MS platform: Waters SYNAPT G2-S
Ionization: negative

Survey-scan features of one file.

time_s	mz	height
169	423.127	5.9e2
173	351.071	7.1e2
177	254.994	1.4e3
180	229.107	1.6e3
180	326.161	1.3e3
180	213.113	1.2e3
180	463.084	1.2e3
180	251.091	1.1e3
180	295.115	9.6e2
180	359.169	5.6e2
180	457.170	4.8e2
180	153.055	4.2e2
185	317.159	7.0e2
185	333.192	6.7e2
189	443.154	1.6e3
189	333.137	1.6e3
189	425.142	1.4e3
189	315.180	1.4e3
189	229.018	1.2e3
189	256.120	8.9e2
189	391.142	7.4e2
189	358.197	7.3e2
189	303.053	6.5e2
189	301.165	6.4e2
189	215.129	4.5e2
194	346.131	7.4e2
194	449.105	4.1e2
197	273.044	1.6e3
197	162.022	1.1e3
197	431.221	9.7e2
197	497.197	8.2e2
197	373.184	8.0e2
197	405.116	7.2e2
197	355.101	6.1e2
197	257.139	5.9e2
197	179.056	3.5e2
197	287.023	3.1e2
202	335.122	1.6e3
202	451.120	1.2e3
202	255.158	4.6e2
